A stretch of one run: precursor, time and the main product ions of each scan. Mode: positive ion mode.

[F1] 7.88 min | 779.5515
major [33-100%]: m/z 779.5553
minor [0-8%]: m/z 117.0919 365.1336 776.4902 777.4836 777.5457

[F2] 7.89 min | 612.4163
major [33-100%]: m/z 612.4168
moderate [8-33%]: m/z 609.3405 610.3492
minor [0-8%]: m/z 317.1701 609.4724 609.9115 610.4195

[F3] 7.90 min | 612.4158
major [33-100%]: m/z 612.4166
moderate [8-33%]: m/z 609.3453 610.3477
minor [0-8%]: m/z 317.1720 427.3519 609.8474 609.9119

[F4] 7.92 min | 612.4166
major [33-100%]: m/z 612.4166
minor [0-8%]: m/z 167.0693 269.1346 283.2625 284.2633 315.1017 317.1707 325.2074 609.3452 609.4155 609.8506 609.9044 610.3415 610.4299

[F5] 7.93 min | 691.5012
major [33-100%]: m/z 691.4985
minor [0-8%]: m/z 688.4777 689.4208 689.4882

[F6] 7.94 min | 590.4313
major [33-100%]: m/z 587.4144 588.4167
moderate [8-33%]: m/z 117.0907 137.1047 175.1315 587.3373
minor [0-8%]: m/z 99.0801 108.0835 115.0775 177.1275 180.9896 397.2220 411.3661 429.3740 505.2946 587.5727 587.8318 590.4282

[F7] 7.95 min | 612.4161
major [33-100%]: m/z 612.4157
minor [0-8%]: m/z 187.1457 189.1643 209.0591 259.0410 315.0963 317.1714 417.2382 609.2693 609.3420 609.8544 609.9017 610.3456

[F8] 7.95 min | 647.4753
major [33-100%]: m/z 647.4736
moderate [8-33%]: m/z 337.1052
minor [0-8%]: m/z 250.1243 338.1069 505.2843 529.3517 612.4118 612.9091 613.4183 644.4395 645.4164

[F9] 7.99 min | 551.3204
major [33-100%]: m/z 551.3218
moderate [8-33%]: m/z 449.2539 477.2520
minor [0-8%]: m/z 295.1962 313.2064 321.1716 331.2141 337.1111 349.2023 393.1878 395.2071 421.1834 450.2550 451.2684 452.2696 478.2510 493.2437 495.2584 496.2602 507.3315 515.3180 519.3047 549.3093 549.3731

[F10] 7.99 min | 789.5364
major [33-100%]: m/z 789.5403
moderate [8-33%]: m/z 337.1038 551.3203
minor [0-8%]: m/z 338.0968 365.1433 366.1412 475.3206 552.3318 786.5507 787.4849

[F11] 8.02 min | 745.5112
major [33-100%]: m/z 745.5106
minor [0-8%]: m/z 742.5022 743.4693 743.5368 743.8997

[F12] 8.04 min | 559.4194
major [33-100%]: m/z 559.4191
minor [0-8%]: m/z 261.1464 476.3060 557.3998

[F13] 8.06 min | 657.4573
major [33-100%]: m/z 657.4581
minor [0-8%]: m/z 97.1012 654.4519 655.4199 655.4560

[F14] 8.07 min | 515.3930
major [33-100%]: m/z 515.3917
moderate [8-33%]: m/z 149.0445 477.3385 513.3567
minor [0-8%]: m/z 337.1065 478.3347

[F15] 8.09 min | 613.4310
major [33-100%]: m/z 613.4315
moderate [8-33%]: m/z 611.4080 611.9103
minor [0-8%]: m/z 317.1700 331.1733 610.3487 610.3993

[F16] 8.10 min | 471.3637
major [33-100%]: m/z 471.3661
moderate [8-33%]: m/z 469.3674
minor [0-8%]: m/z 95.0841

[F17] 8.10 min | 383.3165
major [33-100%]: m/z 383.3142
moderate [8-33%]: m/z 381.3275

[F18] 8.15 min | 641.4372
major [33-100%]: m/z 641.4354
minor [0-8%]: m/z 317.1788 325.1996 337.1058 638.4260 639.3217 639.3757 639.4283

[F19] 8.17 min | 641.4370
major [33-100%]: m/z 641.4361
minor [0-8%]: m/z 325.1968 638.4274 638.9271 639.3228 639.4567

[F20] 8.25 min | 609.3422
major [33-100%]: m/z 609.3394
moderate [8-33%]: m/z 607.3301
minor [0-8%]: m/z 132.9864 405.1968 606.4261 607.4193 607.4668

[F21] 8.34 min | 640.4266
major [33-100%]: m/z 640.4290
minor [0-8%]: m/z 325.1946 337.0992 637.4379 638.4888

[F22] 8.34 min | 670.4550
major [33-100%]: m/z 670.4573
minor [0-8%]: m/z 365.1362 667.3806 667.4629 667.5109 667.8905 668.3989 668.4647

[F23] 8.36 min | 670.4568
major [33-100%]: m/z 670.4582
minor [0-8%]: m/z 108.0869 365.1347 667.3936 667.5132 667.8876 668.5242

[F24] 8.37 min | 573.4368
major [33-100%]: m/z 573.4344
minor [0-8%]: m/z 337.1044 570.4211 571.3820

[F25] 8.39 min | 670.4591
major [33-100%]: m/z 670.4584
minor [0-8%]: m/z 117.0919 667.3928 667.4582 667.5166

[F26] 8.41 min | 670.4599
major [33-100%]: m/z 670.4590
minor [0-8%]: m/z 667.3992 667.5110

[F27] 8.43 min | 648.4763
major [33-100%]: m/z 337.1076
moderate [8-33%]: m/z 108.0847 117.0911 175.1331 338.1091
minor [0-8%]: m/z 81.0704 115.0770 137.1083 233.1753 367.2700 645.3780 645.4306

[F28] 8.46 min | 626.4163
major [33-100%]: m/z 623.0353
moderate [8-33%]: m/z 541.0114 624.0367 626.4158
minor [0-8%]: m/z 478.9936 540.0095 559.0265 603.9125 622.0338

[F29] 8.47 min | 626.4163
major [33-100%]: m/z 623.0357
moderate [8-33%]: m/z 541.0112 624.0378 626.4161
minor [0-8%]: m/z 394.9749 477.9985 478.9958 542.0098 559.0159 622.0346

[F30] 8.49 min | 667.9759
major [33-100%]: m/z 117.0892 311.3056 337.1018 407.1997 665.4962
moderate [8-33%]: m/z 186.1228 665.3748 666.3417

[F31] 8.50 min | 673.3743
major [33-100%]: m/z 670.4567 670.9585 671.4610
minor [0-8%]: m/z 407.2052 669.9541 673.3701

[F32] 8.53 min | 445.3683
major [33-100%]: m/z 442.3759 443.3806
moderate [8-33%]: m/z 443.3396
minor [0-8%]: m/z 109.0987 111.1141 135.1119 288.2417 381.3493 445.3635

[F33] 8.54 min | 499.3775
major [33-100%]: m/z 459.3240
moderate [8-33%]: m/z 460.3282 499.3760
minor [0-8%]: m/z 461.3340

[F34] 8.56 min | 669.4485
major [33-100%]: m/z 669.4495
minor [0-8%]: m/z 282.2740 365.1326 387.2505 666.5035 666.6418 666.7433 667.4048 667.4555 667.9370

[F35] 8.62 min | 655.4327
major [33-100%]: m/z 655.4343
moderate [8-33%]: m/z 337.1083 338.1089
minor [0-8%]: m/z 115.0742 339.1125 632.4472 632.9467 633.4373 652.4232 653.4316

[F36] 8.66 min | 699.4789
major [33-100%]: m/z 699.4781
minor [0-8%]: m/z 698.4654 698.9719

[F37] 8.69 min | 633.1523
major [33-100%]: m/z 633.1508
minor [0-8%]: m/z 223.0636 225.0562 227.0374 266.9976 268.9979 285.0152 301.0574 342.0202 356.0754 357.0652 358.0697 373.0986 629.4556 630.4157 630.4745 631.4313

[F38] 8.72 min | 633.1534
major [33-100%]: m/z 633.1497
moderate [8-33%]: m/z 630.4614
minor [0-8%]: m/z 184.8904 333.2035 357.0640

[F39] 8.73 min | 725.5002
major [33-100%]: m/z 725.4918
minor [0-8%]: m/z 284.8181 337.1034 403.2286 593.3289 722.4554 722.5003 723.3947 723.4476

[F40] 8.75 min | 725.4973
major [33-100%]: m/z 725.4929
moderate [8-33%]: m/z 284.8127 723.3992 723.4758

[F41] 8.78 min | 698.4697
major [33-100%]: m/z 698.4712
minor [0-8%]: m/z 82.9447 401.2592 695.5126

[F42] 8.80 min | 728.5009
major [33-100%]: m/z 725.8315 728.4993
moderate [8-33%]: m/z 724.9699 725.4960 726.1665 726.4992
minor [0-8%]: m/z 337.1057 724.4660 725.6249 725.9732 726.5607 726.6776 726.8354

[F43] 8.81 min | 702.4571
major [33-100%]: m/z 699.4792 699.9780 702.4534
moderate [8-33%]: m/z 698.9691 700.4781
minor [0-8%]: m/z 80.9477 99.0809 115.0741 117.0876 233.1707 337.1067 365.1379 515.2884 698.4671

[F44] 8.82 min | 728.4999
major [33-100%]: m/z 728.5005
moderate [8-33%]: m/z 725.4950 725.8339 726.1659
minor [0-8%]: m/z 117.0916 724.9689 725.9753 726.5009 726.8325

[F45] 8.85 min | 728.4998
major [33-100%]: m/z 728.4998
moderate [8-33%]: m/z 725.4963 725.8336 726.1654
minor [0-8%]: m/z 724.9673 726.5008 726.8311

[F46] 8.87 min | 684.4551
major [33-100%]: m/z 684.4540
moderate [8-33%]: m/z 680.9402 681.4444
minor [0-8%]: m/z 184.8877 661.4556 661.9459 681.9504 682.4621

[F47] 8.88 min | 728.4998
major [33-100%]: m/z 728.4990
minor [0-8%]: m/z 337.1046 725.4973 725.8315 726.1676 726.5004 726.8378

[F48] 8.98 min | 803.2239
major [33-100%]: m/z 803.2211
minor [0-8%]: m/z 337.1079 799.5678 800.5145 801.5548

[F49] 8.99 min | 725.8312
major [33-100%]: m/z 725.8306
minor [0-8%]: m/z 184.8869 337.1057 447.2949 521.2731 525.3519 593.3223 667.3445 723.4020

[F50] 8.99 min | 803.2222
major [33-100%]: m/z 803.2208
minor [0-8%]: m/z 280.9086 799.5742 800.5974 801.0233 801.5173

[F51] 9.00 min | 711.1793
major [33-100%]: m/z 108.0845 115.0743 117.0905 137.1059 157.1215 166.1260 175.1327 233.1740 447.2968 505.3421 563.3749 621.4243 690.4628 690.9790 691.4857 709.4265 709.4673
moderate [8-33%]: m/z 79.0656 157.1019 337.1028 365.1348 366.1443 389.2510 622.4232 679.4732 680.4634 707.4968 708.5139

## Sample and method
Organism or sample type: Homo sapiens
Acquired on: maXis
Preparation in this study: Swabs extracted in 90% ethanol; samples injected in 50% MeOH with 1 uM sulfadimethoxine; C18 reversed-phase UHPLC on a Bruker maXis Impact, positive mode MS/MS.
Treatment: after probiotic supplement
Method: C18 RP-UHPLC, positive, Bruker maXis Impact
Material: rectal swab
Clinical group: pregnant
Dataset: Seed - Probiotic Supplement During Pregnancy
